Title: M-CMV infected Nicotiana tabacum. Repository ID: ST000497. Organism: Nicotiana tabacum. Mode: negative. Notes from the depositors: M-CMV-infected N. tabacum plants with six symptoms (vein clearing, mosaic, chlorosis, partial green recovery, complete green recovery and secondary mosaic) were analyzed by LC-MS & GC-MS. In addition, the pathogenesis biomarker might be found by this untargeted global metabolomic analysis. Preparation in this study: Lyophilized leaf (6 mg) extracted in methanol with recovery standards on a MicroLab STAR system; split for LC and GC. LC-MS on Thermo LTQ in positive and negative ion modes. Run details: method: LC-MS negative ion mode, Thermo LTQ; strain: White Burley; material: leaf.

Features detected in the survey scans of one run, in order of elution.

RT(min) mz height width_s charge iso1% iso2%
5.01 640.7 6.6e2 4 - - -
5.01 572.5 6.2e2 7 - - -
5.01 644.4 6.0e2 3 - - -
5.01 801.5 5.7e2 4 - - -
5.02 911.3 1.3e3 3 - - -
5.02 529.5 1.3e3 9 1 56 -
5.02 515.4 1.2e3 11 - - -
5.02 625.4 1.2e3 16 - - -
5.02 392.7 1.0e3 3 - - -
5.02 689.5 9.3e2 7 1 61 -
5.02 462.4 7.7e2 10 - - -
5.02 552.3 7.5e2 10 - - -
5.02 599.3 7.5e2 16 - - -
5.02 797.7 7.2e2 4 - - -
5.02 819.3 7.0e2 10 - - -
5.02 590.5 6.9e2 13 - - -
5.02 210.3 6.8e2 3 - - -
5.02 419.1 6.4e2 4 - - -
5.02 718.9 6.2e2 2 - - -
5.02 250.3 4.8e3 2 - - -
5.02 373.1 3.3e3 4 - - -
5.02 771.5 1.1e3 6 - - -
5.02 583.5 1.0e3 3 - - -
5.02 602.5 1.0e3 6 - - -
5.02 584.5 9.2e2 7 - - -
5.02 568.3 9.1e2 2 - - -
5.02 626.6 9.1e2 7 - - -
5.02 666.4 8.2e2 4 - - -
5.02 959.6 6.0e2 4 - - -
5.02 734.5 5.5e2 5 - - -
5.03 557.4 3.4e3 4 - - -
5.03 393.3 2.0e3 4 - - -
5.03 665.0 1.4e3 6 - - -
5.03 639.4 1.2e3 4 1 59 -
5.03 687.6 9.2e2 15 - - -
5.03 732.6 8.8e2 3 - - -
5.03 468.4 7.4e2 4 - - -
5.03 252.2 7.0e2 3 - - -
5.03 450.6 6.9e2 6 - - -
5.03 799.3 6.6e2 4 - - -
